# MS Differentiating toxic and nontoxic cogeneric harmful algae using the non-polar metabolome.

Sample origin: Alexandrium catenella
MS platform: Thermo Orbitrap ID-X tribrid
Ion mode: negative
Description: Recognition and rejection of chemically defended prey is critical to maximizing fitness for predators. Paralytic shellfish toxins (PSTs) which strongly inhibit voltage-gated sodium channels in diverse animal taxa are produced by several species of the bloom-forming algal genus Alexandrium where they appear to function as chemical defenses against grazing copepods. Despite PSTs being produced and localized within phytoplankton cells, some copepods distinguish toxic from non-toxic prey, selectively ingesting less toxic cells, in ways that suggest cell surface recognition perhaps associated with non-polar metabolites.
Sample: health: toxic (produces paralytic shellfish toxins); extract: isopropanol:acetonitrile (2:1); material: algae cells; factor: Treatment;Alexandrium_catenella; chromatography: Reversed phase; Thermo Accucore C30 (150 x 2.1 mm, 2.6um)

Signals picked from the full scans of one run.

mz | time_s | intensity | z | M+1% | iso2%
945.647 | 398 | 1.9e5 | 1 | 72 | -
1052.492 | 398 | 1.8e5 | 1 | 73 | -
1359.879 | 398 | 1.8e5 | - | - | -
1023.715 | 398 | 1.3e5 | - | - | -
159.975 | 398 | 1.2e5 | - | - | -
1605.907 | 398 | 1.2e5 | - | - | -
685.562 | 398 | 1.2e5 | - | - | -
1155.737 | 398 | 1.2e5 | - | - | -
463.023 | 398 | 9.6e4 | - | - | -
1025.732 | 398 | 2.7e5 | 1 | 53 | -
170.833 | 398 | 2.0e5 | - | - | -
1005.597 | 398 | 1.9e5 | 1 | 51 | -
969.524 | 398 | 1.8e5 | 1 | 96 | -
674.886 | 398 | 1.7e5 | 2 | 100 | -
173.435 | 398 | 1.5e5 | - | - | -
168.836 | 398 | 1.4e5 | - | - | -
713.557 | 398 | 1.3e5 | - | - | -
172.830 | 398 | 1.1e5 | - | - | -
1028.731 | 398 | 1.1e5 | - | - | -
689.682 | 398 | 1.1e5 | - | - | -
481.013 | 398 | 1.0e5 | - | - | -
1437.886 | 398 | 9.9e4 | 1 | 73 | -
1372.763 | 399 | 2.6e5 | 1 | 68 | 34
695.547 | 399 | 1.8e5 | - | - | -
879.492 | 399 | 1.6e5 | 1 | 73 | -
979.728 | 399 | 1.6e5 | 1 | 87 | -
1079.760 | 399 | 1.3e5 | - | - | -
1281.831 | 399 | 1.2e5 | - | - | -
825.662 | 400 | 4.7e5 | 1 | 56 | 15
1073.731 | 400 | 3.3e5 | 1 | 74 | -
1192.862 | 400 | 1.1e5 | 1 | 97 | -
1256.809 | 400 | 3.1e5 | 1 | 106 | 42
199.805 | 400 | 2.3e5 | - | - | -
1014.734 | 400 | 2.2e5 | 1 | 35 | -
1079.714 | 400 | 2.2e5 | 1 | 48 | -
987.715 | 400 | 1.8e5 | 1 | 60 | -
1051.746 | 400 | 1.6e5 | - | - | -
1268.842 | 400 | 1.2e5 | - | - | -
197.808 | 401 | 4.7e5 | - | - | -
195.811 | 401 | 4.5e5 | - | - | -
1151.778 | 401 | 2.1e5 | 1 | 80 | -
975.682 | 402 | 5.7e5 | 1 | 46 | -
1039.747 | 402 | 4.9e5 | 1 | 54 | 19
1469.368 | 402 | 4.6e5 | - | - | -
1052.743 | 402 | 2.2e5 | 1 | 88 | 40
1049.731 | 402 | 2.1e5 | 1 | 42 | -
901.678 | 402 | 1.0e5 | - | - | -
1065.762 | 402 | 2.9e5 | 1 | 70 | -
1023.773 | 402 | 2.1e5 | 1 | 72 | -
1988.438 | 402 | 2.0e5 | 1 | 76 | 42
946.692 | 403 | 4.4e5 | 1 | 72 | 30
1031.789 | 403 | 1.1e5 | - | - | -
305.023 | 403 | 1.0e5 | - | - | -
351.008 | 403 | 1.0e5 | - | - | -
1937.433 | 403 | 1.0e5 | 1 | 93 | -
1021.736 | 404 | 4.2e5 | 1 | 64 | 30
1013.731 | 404 | 3.5e5 | - | - | -
995.720 | 404 | 3.3e5 | 1 | 72 | -
971.720 | 404 | 1.1e5 | 1 | 87 | -
899.663 | 404 | 1.0e5 | 1 | 53 | -
705.576 | 405 | 5.4e5 | 1 | 47 | -
1047.752 | 405 | 2.7e5 | 1 | 67 | 40
1103.744 | 405 | 2.3e5 | 1 | 66 | -
1029.537 | 405 | 1.5e5 | - | - | -
1092.696 | 405 | 1.1e5 | 1 | 76 | -
1003.713 | 405 | 3.7e5 | 1 | 55 | -
1030.540 | 405 | 1.6e5 | - | - | -
856.689 | 405 | 1.5e5 | 1 | 52 | -
627.560 | 405 | 1.1e5 | - | - | -
501.000 | 405 | 9.7e4 | - | - | -
720.371 | 406 | 3.3e5 | 1 | 31 | -
903.636 | 406 | 2.8e5 | 1 | 63 | -
1101.762 | 406 | 6.2e5 | 1 | 73 | 27
861.683 | 406 | 3.3e5 | 1 | 56 | 15
1091.480 | 407 | 1.3e5 | 1 | 78 | -
1543.386 | 407 | 3.7e5 | 1 | 140 | -
965.730 | 407 | 2.6e5 | - | - | -
939.715 | 407 | 2.2e5 | 1 | 58 | -
593.082 | 407 | 1.1e5 | - | - | -
1089.482 | 407 | 1.0e5 | - | - | -
1001.709 | 408 | 3.0e5 | 1 | 71 | -
959.642 | 408 | 2.3e5 | 1 | 65 | -
1234.909 | 408 | 1.0e5 | 1 | 72 | -
959.739 | 408 | 1.4e5 | - | - | -
1045.804 | 408 | 1.3e5 | 1 | 66 | -
1059.820 | 408 | 1.0e5 | - | - | -
966.734 | 409 | 2.0e5 | - | - | -
975.715 | 409 | 1.1e5 | 1 | 71 | -
1208.842 | 409 | 1.0e5 | - | - | -
1193.750 | 410 | 4.8e5 | 1 | 93 | 30
1219.765 | 410 | 1.5e5 | 1 | 81 | -
947.720 | 410 | 3.5e5 | 1 | 67 | 20
983.540 | 410 | 2.7e5 | - | - | -
921.704 | 410 | 2.2e5 | 1 | 56 | -
1020.608 | 410 | 2.2e5 | 1 | 75 | -
1625.101 | 410 | 2.0e5 | 1 | 78 | 38
997.735 | 410 | 2.0e5 | 1 | 65 | -
1372.911 | 410 | 1.9e5 | 1 | 65 | 50
1157.752 | 410 | 1.9e5 | 1 | 79 | -
1234.857 | 410 | 1.8e5 | 1 | 99 | 84
977.709 | 410 | 1.8e5 | 1 | 60 | -
991.746 | 410 | 1.4e5 | 1 | 58 | -
747.724 | 410 | 1.4e5 | 1 | 49 | -
481.463 | 410 | 1.2e5 | - | - | -
1404.921 | 410 | 1.1e5 | - | - | -
1005.756 | 410 | 1.1e5 | - | - | -
815.575 | 410 | 9.7e4 | 1 | 68 | -
609.557 | 410 | 9.4e4 | - | - | -
684.547 | 411 | 5.2e5 | - | - | -
293.176 | 411 | 4.5e5 | - | - | -
717.713 | 411 | 3.6e5 | 1 | 50 | -
989.686 | 411 | 1.5e5 | 1 | 63 | -
1071.820 | 411 | 1.4e5 | 1 | 76 | -
523.511 | 411 | 1.3e5 | - | - | -
1093.718 | 411 | 1.1e5 | 1 | 85 | -
733.708 | 411 | 9.9e4 | - | - | -
231.932 | 411 | 3.2e5 | - | - | -
1119.734 | 411 | 2.2e5 | 1 | 55 | -
711.559 | 411 | 1.9e5 | 1 | 56 | -
805.657 | 411 | 1.6e5 | 1 | 54 | -
1183.768 | 411 | 1.6e5 | 1 | 96 | -
703.697 | 411 | 1.2e5 | - | - | -
1417.933 | 411 | 1.2e5 | 1 | 82 | -
173.435 | 411 | 1.2e5 | - | - | -
509.495 | 411 | 1.2e5 | - | - | -
1177.794 | 412 | 5.2e5 | 1 | 76 | 39
607.578 | 412 | 4.4e5 | 1 | 37 | -
1618.406 | 412 | 4.3e5 | 1 | 122 | -
1220.893 | 412 | 2.9e5 | 1 | 84 | 41
917.652 | 412 | 2.6e5 | 1 | 77 | -
1617.405 | 412 | 2.5e5 | - | - | -
1171.733 | 412 | 2.0e5 | - | - | -
882.704 | 412 | 1.0e5 | - | - | -
761.739 | 412 | 1.0e5 | - | - | -
417.000 | 412 | 9.6e4 | - | - | -
1129.784 | 412 | 3.0e5 | 1 | 29 | 31
1191.784 | 412 | 1.9e5 | 1 | 51 | -
747.609 | 412 | 1.2e5 | 1 | 64 | -
905.708 | 412 | 1.0e5 | - | - | -
904.704 | 412 | 9.4e4 | - | - | -
1222.857 | 413 | 3.2e5 | 1 | 86 | 31
1129.760 | 413 | 2.3e5 | 1 | 97 | 40
931.667 | 413 | 1.6e5 | 1 | 69 | -
1415.997 | 413 | 1.0e5 | 1 | 100 | -
1003.713 | 413 | 5.8e5 | 1 | 48 | 16
1006.757 | 413 | 2.8e5 | 1 | 59 | 36
529.031 | 413 | 9.4e4 | - | - | -
1077.762 | 414 | 4.5e5 | 1 | 74 | -
1106.789 | 414 | 2.2e5 | 1 | 93 | 33
1089.482 | 414 | 1.4e5 | 1 | 70 | 106
1103.778 | 415 | 1.1e5 | 1 | 71 | -
521.138 | 415 | 9.7e4 | - | - | -
300.102 | 415 | 9.6e4 | - | - | -
853.693 | 416 | 2.6e5 | 1 | 62 | 17
728.641 | 416 | 2.2e5 | 1 | 54 | -
1691.425 | 416 | 1.7e5 | 1 | 153 | -
1278.845 | 416 | 1.5e5 | 1 | 66 | -
915.730 | 416 | 1.1e5 | - | - | -
1051.804 | 416 | 1.1e5 | 1 | 63 | -
905.725 | 416 | 9.8e4 | - | - | -
1435.854 | 416 | 1.6e5 | 1 | 107 | 43
405.071 | 416 | 1.5e5 | - | - | -
1032.737 | 416 | 1.4e5 | 1 | 56 | -
1205.825 | 416 | 1.3e5 | 1 | 87 | -
919.640 | 416 | 1.1e5 | 1 | 83 | -
1304.860 | 417 | 2.8e5 | 1 | 85 | 34
479.091 | 417 | 1.5e5 | - | - | -
159.975 | 417 | 1.1e5 | - | - | -
943.681 | 417 | 1.1e5 | 1 | 66 | -
1226.845 | 417 | 1.0e5 | 1 | 72 | -
359.065 | 417 | 1.0e5 | - | - | -
1190.867 | 417 | 9.8e4 | 1 | 111 | -
927.694 | 417 | 4.4e5 | 1 | 51 | 21
495.479 | 417 | 1.5e5 | - | - | -
259.002 | 417 | 1.2e5 | - | - | -
236.106 | 417 | 9.7e4 | - | - | -
1011.571 | 418 | 3.1e5 | 1 | 84 | -
1563.990 | 418 | 1.0e5 | 1 | 82 | -
884.720 | 418 | 2.2e5 | 1 | 63 | -
1314.993 | 418 | 1.1e5 | 1 | 69 | -
1262.940 | 419 | 5.6e5 | 1 | 86 | 36
248.961 | 419 | 2.7e5 | - | - | -
419.032 | 419 | 1.2e5 | - | - | -
1003.746 | 420 | 1.3e5 | 1 | 49 | -
204.989 | 420 | 1.3e5 | - | - | -
1431.949 | 420 | 1.1e5 | 1 | 118 | -
767.599 | 420 | 5.1e5 | 1 | 57 | 21
593.082 | 420 | 1.5e5 | - | - | -
1029.762 | 420 | 1.2e5 | 1 | 63 | -
1135.767 | 420 | 1.2e5 | 1 | 85 | -
1073.836 | 420 | 1.1e5 | 1 | 67 | -
1537.901 | 421 | 2.4e5 | 1 | 84 | 51
1765.444 | 421 | 1.6e5 | 1 | 144 | -
944.735 | 421 | 1.1e5 | - | - | -
993.762 | 421 | 5.5e5 | 1 | 72 | 25
919.668 | 421 | 3.0e5 | 1 | 55 | -
967.746 | 421 | 2.6e5 | 1 | 59 | 23
1121.750 | 422 | 2.0e5 | 1 | 58 | -
665.620 | 422 | 1.7e5 | 1 | 42 | -
748.403 | 422 | 2.4e5 | 1 | 33 | -
1185.784 | 423 | 3.9e5 | 1 | 80 | 44
945.683 | 423 | 3.6e5 | 1 | 68 | 16
975.751 | 423 | 2.1e5 | 1 | 67 | -
1244.951 | 423 | 1.4e5 | 1 | 76 | 37
981.741 | 423 | 1.3e5 | 1 | 89 | -
1007.756 | 423 | 1.1e5 | - | - | -
1147.765 | 423 | 5.2e5 | 1 | 82 | 30
1379.897 | 423 | 3.3e5 | 1 | 104 | 58
1173.781 | 423 | 1.4e5 | 1 | 62 | -
949.736 | 423 | 1.2e5 | - | - | -
1696.151 | 423 | 1.2e5 | 1 | 156 | 89
1437.869 | 424 | 1.3e5 | 1 | 64 | 52
1231.840 | 425 | 2.9e5 | 1 | 86 | 35
759.760 | 425 | 1.3e5 | 1 | 59 | -
1839.461 | 425 | 1.3e5 | 1 | 154 | -
831.636 | 425 | 2.0e5 | 1 | 64 | -
953.730 | 425 | 2.0e5 | 1 | 52 | -
1259.851 | 425 | 1.8e5 | 1 | 93 | -
1111.768 | 425 | 1.4e5 | 1 | 69 | -
1596.120 | 426 | 5.3e5 | 1 | 105 | 61
958.751 | 426 | 2.7e5 | 1 | 68 | 28
1215.888 | 426 | 1.3e5 | 1 | 71 | -
979.746 | 426 | 3.4e5 | 1 | 65 | 19
1137.784 | 426 | 1.3e5 | 1 | 65 | -
1290.935 | 426 | 1.2e5 | 1 | 91 | 43
351.008 | 426 | 9.6e4 | - | - | -
712.578 | 427 | 1.6e5 | - | - | -
533.043 | 427 | 1.1e5 | - | - | -
609.594 | 427 | 4.0e5 | 1 | 37 | -
593.082 | 427 | 1.5e5 | - | - | -
933.756 | 427 | 1.2e5 | - | - | -
1060.804 | 428 | 4.0e5 | 1 | 85 | 27
248.961 | 428 | 5.2e5 | - | - | -
907.725 | 428 | 2.0e5 | 1 | 64 | -
1107.788 | 428 | 1.8e5 | - | - | -
1914.481 | 428 | 1.6e5 | 1 | 128 | -
1343.025 | 428 | 1.5e5 | 1 | 70 | 40
1037.780 | 429 | 3.6e5 | 1 | 71 | 33
1060.768 | 430 | 9.7e4 | 1 | 85 | -
913.657 | 430 | 2.2e5 | 1 | 67 | 21
180.973 | 430 | 2.0e5 | - | - | -
257.052 | 430 | 1.3e5 | - | - | -
1007.756 | 432 | 4.2e5 | 1 | 64 | 25
1381.912 | 432 | 1.5e5 | 1 | 102 | 50
955.725 | 433 | 3.3e5 | 1 | 61 | -
1041.720 | 433 | 1.3e5 | 1 | 71 | -
1988.501 | 433 | 1.2e5 | 1 | 144 | -
922.402 | 433 | 3.8e5 | 1 | 58 | -
158.975 | 434 | 3.2e5 | - | - | -
958.751 | 434 | 1.6e5 | 1 | 57 | -
1465.901 | 435 | 3.2e5 | 1 | 103 | 41
1431.929 | 435 | 1.1e5 | 1 | 105 | -
1624.151 | 436 | 6.1e5 | 1 | 95 | 54
1386.944 | 436 | 9.5e4 | 1 | 55 | -
1433.944 | 437 | 3.7e5 | 1 | 84 | 42
1139.799 | 439 | 3.7e5 | 1 | 68 | 38
1383.928 | 440 | 6.3e5 | 1 | 86 | 34
1371.055 | 440 | 1.2e5 | 1 | 81 | 49
776.434 | 440 | 1.3e5 | - | - | -
1062.820 | 441 | 4.0e5 | 1 | 65 | 27
941.688 | 441 | 1.2e5 | - | - | -
316.948 | 442 | 1.3e5 | - | - | -
935.756 | 442 | 1.8e5 | 1 | 49 | -
1409.944 | 442 | 1.7e5 | 1 | 99 | 54
1570.078 | 443 | 1.4e5 | 1 | 102 | 48
1213.867 | 443 | 2.4e5 | 1 | 88 | 34
341.145 | 443 | 1.9e5 | - | - | -
1039.796 | 443 | 1.2e5 | 1 | 79 | -
1187.851 | 444 | 1.6e5 | 1 | 93 | 28
1553.962 | 445 | 1.1e5 | 1 | 86 | -
1552.012 | 446 | 1.3e5 | - | - | -
967.704 | 447 | 2.5e5 | 1 | 76 | 26
231.932 | 447 | 1.8e5 | - | - | -
1551.008 | 448 | 4.6e5 | - | - | -
1588.085 | 448 | 1.8e5 | 1 | 119 | 55
1474.038 | 448 | 1.1e5 | 1 | 78 | 37
1411.959 | 450 | 3.0e5 | 1 | 121 | 52
1569.979 | 450 | 1.2e5 | 1 | 90 | 55
1453.931 | 450 | 3.3e5 | 1 | 88 | 36
1488.054 | 452 | 2.6e5 | 1 | 92 | 43
1635.167 | 452 | 1.2e5 | 1 | 101 | 63
1061.804 | 452 | 1.1e5 | - | - | -
950.433 | 452 | 1.8e5 | 1 | 57 | -
158.975 | 452 | 1.6e5 | - | - | -
1598.108 | 455 | 1.1e5 | 1 | 106 | 61
1883.171 | 456 | 1.0e5 | 1 | 60 | -
1399.966 | 457 | 1.5e5 | 1 | 77 | 28
995.735 | 458 | 1.7e5 | 1 | 81 | 31
1435.993 | 459 | 1.5e5 | 1 | 103 | 58
969.720 | 459 | 1.2e5 | 1 | 81 | -
1616.116 | 462 | 3.3e5 | 1 | 124 | 77
1695.040 | 462 | 2.3e5 | 1 | 156 | 87
1502.069 | 462 | 1.5e5 | 1 | 96 | 48
1207.754 | 462 | 9.9e4 | 1 | 94 | -
1021.751 | 465 | 2.3e5 | 1 | 75 | 24
368.999 | 465 | 9.5e4 | - | - | -
995.735 | 466 | 2.7e5 | 1 | 72 | 34
1516.085 | 467 | 9.5e4 | 1 | 98 | 55
1427.998 | 470 | 3.2e5 | 1 | 86 | 50
593.082 | 470 | 1.1e5 | - | - | -
384.935 | 471 | 1.0e5 | - | - | -
1703.074 | 472 | 9.7e4 | 1 | 104 | 75
921.719 | 475 | 3.3e5 | 1 | 67 | 24
895.704 | 476 | 1.2e5 | 1 | 69 | -
747.608 | 478 | 6.1e5 | 1 | 45 | 22
501.036 | 478 | 1.1e5 | - | - | -
844.595 | 480 | 1.4e5 | - | - | -
811.464 | 480 | 1.1e5 | - | - | -
341.145 | 480 | 1.5e5 | - | - | -
593.082 | 480 | 1.1e5 | - | - | -
452.923 | 481 | 1.0e5 | - | - | -
1390.007 | 481 | 1.5e5 | 1 | 87 | 39
1235.785 | 481 | 1.0e5 | 1 | 73 | -
218.989 | 482 | 1.0e5 | - | - | -
351.008 | 483 | 9.9e4 | - | - | -
174.956 | 484 | 1.4e5 | - | - | -
1227.861 | 484 | 1.4e5 | 1 | 116 | 45
1456.029 | 487 | 2.8e5 | 1 | 92 | 43
236.996 | 487 | 9.7e4 | - | - | -
337.029 | 489 | 1.3e5 | - | - | -
241.011 | 489 | 1.1e5 | - | - | -
447.028 | 489 | 9.7e4 | - | - | -
1075.798 | 490 | 1.2e5 | 1 | 75 | -
316.948 | 492 | 2.9e5 | - | - | -
384.935 | 492 | 1.5e5 | - | - | -
451.002 | 493 | 1.1e5 | - | - | -
479.091 | 494 | 2.3e5 | - | - | -
975.767 | 494 | 1.5e5 | - | - | -
359.065 | 495 | 1.1e5 | - | - | -
949.751 | 496 | 3.4e5 | 1 | 68 | 24
976.770 | 496 | 9.7e4 | 1 | 50 | -
923.735 | 498 | 9.6e4 | 1 | 69 | -
257.052 | 499 | 2.6e5 | - | - | -
405.071 | 500 | 2.0e5 | - | - | -
259.002 | 500 | 1.6e5 | - | - | -
437.043 | 500 | 1.2e5 | - | - | -
397.889 | 500 | 1.1e5 | - | - | -
351.008 | 501 | 1.1e5 | - | - | -
844.595 | 501 | 9.7e4 | 1 | 46 | -
384.935 | 503 | 2.0e5 | - | - | -
452.923 | 503 | 1.9e5 | - | - | -
593.082 | 503 | 1.3e5 | - | - | -
158.975 | 503 | 9.8e4 | - | - | -
218.989 | 503 | 9.4e4 | - | - | -
326.988 | 505 | 1.0e5 | - | - | -
533.043 | 505 | 1.0e5 | - | - | -
226.995 | 506 | 1.2e5 | - | - | -
257.052 | 506 | 2.5e5 | - | - | -
875.735 | 508 | 2.5e5 | 1 | 55 | 16
849.719 | 508 | 1.2e5 | 1 | 51 | -
358.994 | 511 | 1.6e5 | - | - | -
180.973 | 513 | 4.0e5 | - | - | -
405.017 | 513 | 1.8e5 | - | - | -
291.008 | 513 | 1.7e5 | - | - | -
451.039 | 513 | 1.3e5 | - | - | -
397.889 | 513 | 1.3e5 | - | - | -
368.999 | 515 | 1.0e5 | - | - | -
435.007 | 515 | 1.0e5 | - | - | -
811.464 | 518 | 1.1e5 | - | - | -
1182.880 | 518 | 1.0e5 | - | - | -
355.019 | 519 | 1.8e5 | - | - | -
449.023 | 519 | 1.0e5 | - | - | -
323.013 | 521 | 1.8e5 | - | - | -
487.020 | 521 | 1.6e5 | - | - | -
204.989 | 523 | 1.4e5 | - | - | -
192.989 | 523 | 1.6e5 | - | - | -
593.082 | 527 | 1.4e5 | - | - | -
452.923 | 528 | 4.0e5 | - | - | -
384.935 | 528 | 3.7e5 | - | - | -
520.911 | 528 | 1.8e5 | - | - | -
158.975 | 528 | 1.1e5 | - | - | -
273.017 | 530 | 1.1e5 | - | - | -
209.004 | 530 | 9.8e4 | - | - | -
257.052 | 530 | 2.6e5 | - | - | -
903.766 | 531 | 2.3e5 | 1 | 66 | 24
300.098 | 531 | 1.1e5 | - | - | -
345.104 | 535 | 4.6e5 | 1 | 10 | 7
877.751 | 535 | 1.1e5 | - | - | -
417.017 | 536 | 1.0e5 | - | - | -
368.999 | 536 | 9.9e4 | - | - | -
387.026 | 537 | 1.4e5 | - | - | -
401.005 | 537 | 1.0e5 | - | - | -
305.023 | 537 | 9.8e4 | - | - | -
308.998 | 537 | 1.7e5 | - | - | -
469.030 | 537 | 1.5e5 | - | - | -
569.022 | 537 | 1.5e5 | - | - | -
597.017 | 538 | 1.1e5 | - | - | -
408.992 | 538 | 1.1e5 | - | - | -
316.948 | 539 | 5.0e5 | - | - | -
551.034 | 539 | 1.1e5 | - | - | -
238.932 | 539 | 1.1e5 | - | - | -
373.010 | 540 | 2.0e5 | - | - | -
384.935 | 541 | 4.8e5 | - | - | -
520.911 | 541 | 3.7e5 | - | - | -
588.897 | 542 | 2.5e5 | - | - | -
442.894 | 542 | 1.8e5 | - | - | -
370.994 | 543 | 1.0e5 | - | - | -
452.923 | 543 | 5.5e5 | - | - | -
583.038 | 543 | 1.3e5 | - | - | -
555.007 | 543 | 9.4e4 | - | - | -
